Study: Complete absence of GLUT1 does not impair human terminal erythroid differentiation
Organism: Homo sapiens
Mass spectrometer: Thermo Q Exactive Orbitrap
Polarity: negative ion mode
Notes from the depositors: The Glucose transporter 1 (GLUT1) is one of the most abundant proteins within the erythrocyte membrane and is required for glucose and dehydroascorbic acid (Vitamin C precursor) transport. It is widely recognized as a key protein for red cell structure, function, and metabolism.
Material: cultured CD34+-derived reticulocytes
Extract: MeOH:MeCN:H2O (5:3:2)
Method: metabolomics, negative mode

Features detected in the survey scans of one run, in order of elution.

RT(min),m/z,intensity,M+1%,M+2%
2.33,266.1511,1.0e4,-,-
2.33,237.1491,5.7e3,-,-
2.34,669.4005,2.8e4,43,-
2.34,145.0492,1.5e4,-,-
2.34,653.3581,5.1e3,-,-
2.34,723.3886,1.5e4,-,-
2.34,750.4066,1.1e4,-,-
2.34,207.1382,4.8e3,-,-
2.34,311.2954,4.8e3,-,-
2.35,433.2625,8.9e3,-,-
2.35,130.9427,6.1e3,-,-
2.36,521.3264,2.0e4,-,-
2.36,199.0062,7.1e3,-,-
2.36,299.2013,4.4e4,-,-
2.36,707.3927,3.1e4,-,-
2.36,166.0133,9.0e3,-,-
2.37,561.2502,3.8e4,49,-
2.37,734.4121,3.3e4,43,-
2.37,911.5650,3.0e4,61,-
2.37,824.5495,2.1e4,-,-
2.37,585.5277,1.0e4,-,-
2.38,377.2726,3.4e4,23,-
2.38,618.4841,3.2e4,34,-
2.38,183.0440,2.7e4,-,-
2.38,773.5331,2.6e4,-,-
2.38,515.1530,2.1e4,-,-
2.38,465.3067,1.5e4,-,-
2.38,527.2527,1.3e4,-,-
2.38,509.2607,1.3e4,-,-
2.38,330.2911,1.2e4,-,-
2.38,752.5519,1.1e4,-,-
2.38,713.4897,1.0e4,-,-
2.38,122.9742,9.7e3,-,-
2.38,173.1171,9.1e3,-,-
2.38,554.2881,7.5e3,-,-
2.38,221.0812,6.9e3,-,-
2.38,745.1383,6.9e3,-,-
2.38,553.3168,1.9e4,-,-
2.38,275.2016,1.5e4,-,-
2.38,387.2932,1.2e4,-,-
2.38,535.3510,1.1e4,-,-
2.38,475.3901,1.1e4,-,-
2.38,779.5175,7.4e3,-,-
2.39,126.9035,6.6e3,-,-
2.39,257.1391,5.5e3,-,-
2.40,243.0528,4.6e4,-,-
2.40,775.5468,3.8e4,36,-
2.40,501.0859,3.4e4,-,-
2.40,285.0648,2.8e4,-,-
2.40,74.9880,2.8e4,-,-
2.40,71.0122,2.6e4,-,-
2.40,301.2170,2.5e4,-,-
2.40,227.0216,2.5e4,-,-
2.40,225.0614,2.5e4,-,-
2.40,611.3286,1.8e4,-,-
2.40,456.2708,1.4e4,-,-
2.40,814.5458,1.3e4,-,-
2.40,705.4785,1.1e4,67,-
2.40,155.1065,1.1e4,-,-
2.40,289.0866,1.1e4,-,-
2.40,793.5568,8.3e3,-,-
2.40,367.2434,6.9e3,-,-
2.40,257.1028,5.5e3,-,-
2.40,128.0087,4.3e4,-,-
2.40,741.5253,2.2e4,-,-
2.40,211.0454,1.8e4,-,-
2.40,481.3017,1.1e4,-,-
2.40,799.5482,9.9e3,-,-
2.40,171.0651,8.7e3,-,-
2.40,197.0134,8.7e3,-,-
2.40,117.0541,8.5e3,-,-
2.40,298.1561,6.8e3,-,-
2.41,339.3262,1.5e4,-,-
2.41,397.3321,1.4e4,-,-
2.41,311.2587,1.3e4,-,-
2.41,521.2189,1.0e4,-,-
2.41,761.5783,9.6e3,-,-
2.41,156.9895,9.5e3,-,-
2.41,472.2231,6.6e3,-,-
2.41,598.3698,6.4e3,-,-
2.42,508.1915,1.6e4,-,-
2.42,169.0647,1.1e4,-,-
2.42,392.3194,9.9e3,-,-
2.42,816.4483,8.9e3,-,-
2.42,72.9914,8.3e3,-,-
2.42,590.3822,8.2e3,-,-
2.42,85.0278,8.1e3,-,-
2.42,152.0338,6.3e3,-,-
2.42,273.1342,5.0e3,-,-
2.42,861.5487,2.6e4,59,-
2.42,543.4804,1.2e4,-,-
2.42,161.0991,9.6e3,-,-
2.42,156.0654,9.2e3,-,-
2.42,747.5657,6.2e3,-,-
2.42,780.5189,5.3e3,-,-
2.43,339.2899,2.2e4,-,-
2.43,271.1183,5.7e3,-,-
2.44,771.5186,2.8e4,61,-
2.44,199.1330,2.4e4,-,-
2.44,745.5021,1.6e4,-,-
2.44,839.4359,1.2e4,-,-
2.44,525.3095,1.0e4,-,-
2.44,472.2580,7.9e3,-,-
2.44,725.9938,7.8e3,-,-
2.44,133.9902,7.0e3,-,-
2.44,110.9742,6.3e3,-,-
2.44,239.1284,6.2e3,-,-
2.44,331.2837,5.5e3,-,-
2.44,509.3276,3.0e4,-,-
2.44,365.3420,1.3e4,-,-
2.44,581.3565,1.3e4,-,-
2.44,864.5747,8.2e3,-,-
2.44,127.0385,7.0e3,-,-
2.44,663.4869,6.3e3,-,-
2.45,378.2754,6.8e3,-,-
2.46,277.2169,5.1e4,22,-
2.46,251.2012,1.8e4,-,-
2.47,347.2592,3.3e4,-,-
2.47,671.4165,1.4e4,-,-
2.47,797.5331,9.8e3,-,-
2.47,117.0178,7.5e3,-,-
2.48,289.0866,5.9e3,-,-
2.49,577.3563,5.0e4,39,-
2.49,613.3327,2.8e4,-,-
2.49,615.3315,1.2e4,-,-
2.50,528.3089,5.7e4,34,-
2.50,173.0807,5.2e4,-,-
2.50,378.2924,3.8e4,-,-
2.50,744.5540,2.3e4,-,-
2.50,475.3905,1.9e4,-,-
2.50,404.3278,1.6e4,-,-
2.50,688.4927,1.6e4,-,-
2.50,597.3678,1.4e4,-,-
2.50,327.2537,1.2e4,-,-
2.50,392.3194,1.1e4,-,-
2.50,622.4867,1.0e4,-,-
2.50,365.0878,8.2e3,-,-
2.50,754.5752,7.4e3,-,-
2.50,113.0592,7.4e3,-,-
2.50,142.9738,5.9e3,-,-
2.50,250.1444,5.2e4,-,-
2.50,553.3531,3.5e4,-,-
2.50,710.9721,2.7e4,-,-
2.50,599.5001,2.2e4,32,-
2.50,864.4480,1.2e4,-,-
2.50,709.4619,1.1e4,-,-
2.50,788.5453,1.1e4,-,-
2.50,778.5603,1.1e4,-,-
2.50,864.5745,1.0e4,-,-
2.50,761.5798,1.0e4,-,-
2.50,593.3921,8.9e3,-,-
2.50,131.0335,6.7e3,-,-
2.50,257.1027,6.3e3,-,-
2.50,561.1584,6.2e3,-,-
2.50,417.3035,5.0e3,-,-
2.50,818.5564,4.7e3,-,-
2.51,913.5802,5.2e4,51,22
2.51,712.4839,5.1e4,-,-
2.51,194.9048,4.6e4,-,-
2.51,556.3039,4.6e4,33,-
2.51,507.1900,3.9e4,-,-
2.51,138.8886,3.8e4,-,-
2.51,392.3082,3.5e4,-,-
2.51,697.4620,3.4e4,-,-
2.51,572.4809,3.0e4,46,46
2.51,839.5630,2.8e4,-,-
2.51,725.4906,2.7e4,50,-
2.51,700.4809,2.5e4,-,-
2.51,684.4547,2.2e4,-,-
2.51,686.9714,2.1e4,-,-
2.51,595.1207,2.1e4,51,-
2.51,838.4325,2.0e4,-,-
2.51,473.2195,1.9e4,-,-
2.51,547.4212,1.8e4,-,-
2.51,910.4533,1.4e4,-,-
2.51,214.8585,1.1e4,-,-
2.51,816.4486,1.0e4,-,-
2.51,705.4789,1.0e4,-,-
2.51,423.2698,1.0e4,-,-
2.51,671.4463,9.8e3,107,-
2.51,476.3848,9.6e3,-,-
2.51,199.0061,8.3e3,-,-
2.51,801.5025,6.9e3,-,-
2.51,110.9742,6.5e3,-,-
2.51,800.5459,6.4e3,-,-
2.51,187.0601,6.3e3,-,-
2.51,183.1015,6.2e3,-,-
2.51,313.1646,6.0e3,-,-
2.52,742.5389,5.2e4,51,-
2.52,91.0204,4.8e4,-,-
2.52,596.5255,3.2e4,40,-
2.52,464.2774,2.1e4,-,-
2.52,643.5755,1.6e4,-,-
2.52,150.8882,1.5e4,-,-
2.52,692.4710,1.4e4,-,-
2.52,571.5124,1.4e4,-,-
2.52,373.2775,1.2e4,-,-
2.52,613.5591,1.1e4,-,-
2.52,715.6095,1.0e4,-,-
2.52,833.6090,1.0e4,-,-
2.52,162.9125,1.0e4,-,-
2.52,787.6722,8.6e3,-,-
2.52,139.0134,8.5e3,-,-
2.52,569.3279,8.3e3,-,-
2.52,133.9902,7.6e3,-,-
2.52,725.5308,7.6e3,-,-
2.52,552.3657,7.5e3,-,-
2.52,311.2588,5.9e3,-,-
2.52,219.1019,5.9e3,-,-
2.52,213.0549,5.8e3,-,-
2.53,285.2431,9.3e3,-,-
2.53,814.5515,8.3e3,-,-
2.54,115.9191,5.7e4,-,-
2.54,325.2745,7.9e3,-,-
2.54,92.9997,6.6e3,-,-
2.55,367.2434,7.1e3,-,-
2.55,345.2826,7.0e3,-,-
2.55,237.1491,6.0e3,-,-
2.55,548.4241,5.8e3,-,-
2.55,113.0228,5.2e3,-,-
2.55,136.8972,1.7e4,-,-
2.55,136.0389,4.5e3,-,-
2.56,243.1597,7.0e3,-,-
2.56,145.0492,6.5e3,-,-
2.56,221.0811,6.3e3,-,-
2.56,474.2215,6.0e3,-,-
2.56,170.0447,5.2e3,-,-
2.56,79.9558,5.1e3,-,-
2.57,295.1887,1.6e4,-,-
2.57,635.4740,1.3e4,-,-
2.57,793.5567,9.8e3,-,-
2.57,832.5118,8.2e3,-,-
2.57,827.5225,5.4e3,-,-
2.57,299.2587,5.6e4,-,-
2.57,736.4918,2.0e4,40,-
2.57,478.2933,1.8e4,-,-
2.57,705.9801,9.0e3,-,-
2.57,126.9035,8.0e3,-,-
2.57,718.4855,6.7e3,-,-
2.57,99.0435,6.0e3,-,-
2.57,307.0773,5.3e3,-,-
2.58,306.1344,2.5e4,-,-
2.58,279.2326,5.2e3,-,-
2.58,760.5131,5.0e3,-,-
2.59,341.2693,3.1e4,-,-
2.59,785.6691,2.3e4,-,-
2.59,797.5329,1.1e4,-,-
2.59,745.1376,9.0e3,-,-
2.59,213.0549,7.1e3,-,-
2.59,784.5143,6.0e3,-,-
2.59,846.6218,5.5e3,-,-
2.60,491.3161,4.4e4,39,-
2.60,461.1155,3.4e4,33,-
2.60,161.9343,1.5e4,-,-
2.60,782.4974,1.3e4,-,-
2.60,223.7976,1.0e4,-,-
2.60,503.2084,9.3e3,-,-
2.60,786.5293,9.0e3,-,-
2.60,142.9738,8.9e3,-,-
2.60,100.9243,8.5e3,-,-
2.60,409.2619,8.4e3,-,-
2.60,677.4489,8.3e3,-,-
2.60,569.3282,7.6e3,-,-
2.60,752.5516,7.4e3,-,-
2.60,507.1206,7.0e3,-,-
2.60,145.0856,6.0e3,-,-
2.60,779.5172,5.4e3,-,-
2.60,100.9659,5.4e3,-,-
2.60,277.0507,5.3e3,-,-
2.60,369.3006,9.1e3,-,-
2.60,911.4561,7.2e3,-,-
2.60,694.4301,5.5e3,-,-
2.61,419.3008,3.3e4,-,-
2.61,409.2726,1.1e4,-,-
2.61,378.3033,9.4e3,-,-
2.61,163.0599,4.8e3,-,-
2.62,433.3163,1.4e4,-,-
2.62,472.2583,7.0e3,-,-
2.62,550.3145,2.6e4,-,-
2.62,583.5128,1.9e4,-,-
2.62,301.2170,1.7e4,-,-
2.62,150.0005,1.0e4,-,-
2.62,737.5305,7.9e3,-,-
2.62,434.3189,7.0e3,-,-
2.62,99.0071,6.6e3,-,-
2.62,345.2830,6.1e3,-,-
2.62,257.1027,5.6e3,-,-
2.62,865.5780,4.9e3,-,-
2.63,90.0261,9.0e3,-,-
2.63,159.0286,8.0e3,-,-
2.63,229.1074,6.1e3,-,-
2.63,130.9427,5.9e3,-,-
2.63,238.0943,5.8e3,-,-
2.63,125.8988,5.3e3,-,-
2.63,876.5061,5.0e3,-,-
2.64,126.9998,2.1e4,-,-
2.64,117.0177,8.3e3,-,-
2.64,692.9729,7.1e3,-,-
2.64,231.0869,6.7e3,-,-
2.64,199.0061,6.6e3,-,-
2.64,102.0180,6.4e3,-,-
2.64,325.2748,6.0e3,-,-
2.64,115.0022,5.2e3,-,-
2.64,103.0384,4.9e3,-,-
2.65,136.8972,2.3e4,-,-
2.65,195.9048,7.5e3,-,-
2.65,698.5130,6.6e3,-,-
2.65,671.9488,6.5e3,-,-
2.65,307.0773,6.1e3,-,-
2.65,74.9891,3.0e4,-,-
2.65,523.3419,9.6e3,-,-
2.65,257.1391,5.6e3,-,-
2.65,159.0470,5.0e3,-,-
2.66,167.0365,5.2e4,-,-
2.66,298.0457,4.0e4,-,-
2.66,299.0437,3.0e4,-,-
2.66,166.0430,2.9e4,-,-
2.66,316.0743,2.3e4,-,-
2.66,609.5277,2.2e4,-,-
2.66,92.0199,2.0e4,-,-
2.66,243.0529,1.5e4,-,-
2.66,93.0172,1.3e4,-,-
2.66,475.3904,1.1e4,-,-
2.66,151.0051,1.0e4,-,-
2.66,126.9035,7.4e3,-,-
2.66,119.9454,5.5e3,-,-
2.68,788.5200,1.4e4,-,-
2.69,747.5177,5.2e4,-,-
2.69,830.5915,3.1e4,-,-
2.69,809.5162,3.0e4,-,-
2.69,746.5130,2.9e4,-,-
2.69,733.5497,2.2e4,-,-
2.69,736.5278,1.5e4,-,-
2.69,806.5829,1.2e4,-,-
2.69,221.0812,6.2e3,-,-
2.69,824.5442,9.2e3,-,-
2.69,705.9801,6.6e3,-,-
2.69,752.5529,5.5e3,-,-
2.70,299.2588,4.1e4,25,-
2.70,478.2935,2.6e4,24,-
2.70,337.3111,1.3e4,-,-
2.70,789.5258,7.0e3,-,-
2.72,136.0389,5.3e3,-,-
2.72,818.5559,5.2e3,-,-
2.72,559.3362,2.6e4,-,-
2.72,724.5252,2.1e4,-,-
2.72,762.5651,8.6e3,-,-
2.72,800.5441,8.2e3,-,-
2.72,190.0136,5.5e3,-,-
2.73,571.5121,5.6e4,46,-
2.73,640.2917,1.6e4,-,-
2.73,819.5952,1.5e4,-,-
2.73,831.5943,1.5e4,-,-
2.73,715.6095,1.1e4,50,-
2.73,433.3317,1.1e4,-,-
2.73,734.5531,8.2e3,-,-
2.73,876.5059,6.2e3,-,-
2.73,303.2328,5.1e3,-,-
2.74,97.0643,5.1e3,-,-
2.74,150.0078,6.7e3,-,-
2.74,158.0810,5.8e3,-,-
2.75,585.3516,4.4e4,42,-
2.75,773.5333,3.0e4,-,-
2.75,821.5663,2.2e4,-,-
2.75,508.3398,1.8e4,-,-
2.75,437.3269,1.8e4,-,-
2.75,570.3678,1.4e4,-,-
2.75,719.5339,1.4e4,-,-
2.75,772.5283,1.3e4,-,-
2.75,393.3002,1.2e4,-,-
2.75,828.5673,8.1e3,-,-
2.75,289.0866,7.7e3,-,-
2.75,595.3724,7.2e3,-,-
2.75,613.5590,6.8e3,-,-
2.75,90.0261,6.4e3,-,-
2.76,560.3293,3.5e4,33,-
2.76,818.5915,3.4e4,-,-
2.76,684.9564,2.5e4,-,-
2.76,840.5740,2.4e4,53,-
2.76,715.5112,1.9e4,-,-
2.76,786.6724,1.8e4,-,-
2.76,832.6054,1.7e4,-,-
2.76,327.2538,1.5e4,-,-
2.76,843.5508,1.3e4,-,-
2.76,747.5666,1.2e4,-,-
2.76,92.9264,1.1e4,-,-
2.76,788.5465,1.1e4,-,-
2.76,146.9646,9.8e3,-,-
2.76,173.1171,9.4e3,-,-
2.76,759.6174,9.4e3,-,-
2.76,211.1331,9.3e3,-,-
2.76,313.1648,9.1e3,-,-
2.76,122.0313,8.9e3,-,-
2.76,241.1076,8.9e3,-,-
2.76,72.9914,7.8e3,-,-
2.76,271.1185,7.5e3,-,-
2.76,641.2943,7.2e3,-,-
2.76,187.0601,7.1e3,-,-
2.76,99.0435,6.8e3,-,-
2.76,161.0991,6.7e3,-,-
